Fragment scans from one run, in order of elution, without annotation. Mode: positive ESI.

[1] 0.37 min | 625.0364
- 393.9717,2%
- 413.9778,1%
- 415.9729,1%
- 455.9869,2%
- 475.9942,2%
- 477.9901,4%
- 540.0062,10%
- 541.0115,1%
- 558.0175,3%
- 622.0292,100%
- 623.0320,17%

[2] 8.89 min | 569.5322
- 147.0812,2%
- 313.2897,4%
- 317.2504,3%
- 331.3067,3%
- 551.5214,4%
- 569.5322,100%

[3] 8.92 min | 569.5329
- 117.0374,6%
- 317.2552,11%
- 569.5310,100%

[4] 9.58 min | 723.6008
- 723.4346,1%
- 723.6024,100%

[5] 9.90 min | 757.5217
- 175.1336,5%
- 184.0735,61%
- 447.2908,6%
- 757.5170,100%

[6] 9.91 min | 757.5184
- 184.0732,57%
- 389.2511,4%
- 755.4552,5%
- 757.5180,100%

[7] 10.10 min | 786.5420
- 125.0011,2%
- 175.1318,2%
- 184.0733,100%
- 185.0773,6%
- 447.2898,3%
- 786.5380,51%

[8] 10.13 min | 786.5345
- 125.0012,3%
- 184.0743,100%
- 185.0750,6%
- 284.8116,2%
- 786.5367,40%

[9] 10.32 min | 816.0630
- 184.0751,47%
- 185.0764,7%
- 814.5554,29%
- 816.0603,100%

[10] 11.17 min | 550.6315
- 299.3090,3%
- 550.6290,100%

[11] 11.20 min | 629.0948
- 380.2449,6%
- 629.0908,100%

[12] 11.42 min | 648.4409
- 389.2421,3%
- 399.2376,3%
- 438.2843,5%
- 467.8130,3%
- 525.3566,3%
- 645.4879,4%
- 648.4400,100%

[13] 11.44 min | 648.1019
- 409.7673,4%
- 438.2886,5%
- 475.2904,3%
- 632.4318,5%
- 648.1038,100%

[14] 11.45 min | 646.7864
- 184.8818,98%
- 563.3738,100%

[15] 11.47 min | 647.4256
- 380.2388,11%
- 496.3322,19%
- 647.4204,100%

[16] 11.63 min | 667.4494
- 359.1998,5%
- 651.4402,5%
- 652.1045,10%
- 667.4474,100%

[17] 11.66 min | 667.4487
- 365.2281,4%
- 423.2716,5%
- 467.3120,4%
- 651.4337,6%
- 651.7691,5%
- 652.4350,6%
- 667.4479,100%

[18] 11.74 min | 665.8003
- 622.0321,100%
- 663.4608,93%

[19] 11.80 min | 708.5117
- 132.9867,3%
- 439.2052,6%
- 495.2658,46%
- 496.2698,13%
- 551.3291,68%
- 552.3309,32%
- 553.3364,5%
- 607.3080,4%
- 607.3917,100%
- 608.3941,38%
- 609.4005,8%
- 663.4528,82%
- 664.4574,48%
- 665.4553,10%
- 686.4566,3%
- 708.5111,5%

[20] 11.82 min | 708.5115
- 135.0030,5%
- 203.0525,3%
- 439.2076,10%
- 440.2036,4%
- 495.2655,77%
- 496.2689,29%
- 497.2731,6%
- 551.3297,86%
- 552.3336,36%
- 553.3328,9%
- 607.3907,100%
- 608.3957,42%
- 609.3906,7%
- 663.4533,79%
- 664.4607,34%
- 665.4609,8%
- 705.4671,5%
- 705.8036,5%
- 706.4639,4%
- 708.5204,4%

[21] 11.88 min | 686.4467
- 417.2509,5%
- 475.2791,3%
- 649.4094,5%
- 683.4190,4%
- 686.4481,100%

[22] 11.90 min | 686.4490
- 190.8984,3%
- 394.2281,4%
- 417.2437,4%
- 533.3304,3%
- 591.3743,4%
- 649.4152,5%
- 671.1061,4%
- 671.4538,5%
- 683.4366,5%
- 686.4514,100%

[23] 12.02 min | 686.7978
- 447.2998,6%
- 563.3849,6%
- 670.7867,7%
- 686.7985,100%

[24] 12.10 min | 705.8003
- 475.2839,6%
- 690.1268,19%
- 690.4543,9%
- 690.7967,9%
- 705.8018,100%

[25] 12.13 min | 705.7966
- 481.8162,4%
- 649.4191,4%
- 690.1340,6%
- 690.4639,6%
- 690.7926,5%
- 705.8005,100%

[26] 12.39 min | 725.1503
- 685.4349,10%
- 686.4451,4%
- 709.8124,5%
- 710.1517,7%
- 725.1475,100%

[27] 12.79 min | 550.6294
- 550.6285,100%

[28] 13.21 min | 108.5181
- 57.9385,59%
- 72.9373,22%
- 87.0059,32%
- 90.9484,32%
- 96.0105,45%
- 97.0092,71%
- 99.9485,100%
- 101.9490,29%
- 106.0145,39%

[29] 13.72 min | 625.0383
- 331.9541,1%
- 393.9709,2%
- 413.9763,2%
- 415.9706,1%
- 455.9869,2%
- 475.9945,2%
- 477.9897,4%
- 540.0058,11%
- 541.0081,1%
- 558.0173,4%
- 622.0291,100%
- 623.0316,17%

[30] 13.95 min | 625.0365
- 393.9703,2%
- 413.9777,1%
- 415.9724,2%
- 455.9861,2%
- 475.9937,2%
- 477.9900,4%
- 540.0063,11%
- 541.0096,1%
- 558.0157,4%
- 622.0291,100%
- 623.0320,18%

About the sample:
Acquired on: maXis
Study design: Untargeted LC-MS/MS metabolomics of non-fermented liquid foods and beverages such as sauces, juices, milks and sodas, from the Global FoodOmics project. Samples are ethanol extracts of diverse food items, with blanks and a standard mix as controls.
Method: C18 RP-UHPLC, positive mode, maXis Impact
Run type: blank
Study: GFOP - Food - Plate8 normalLQ
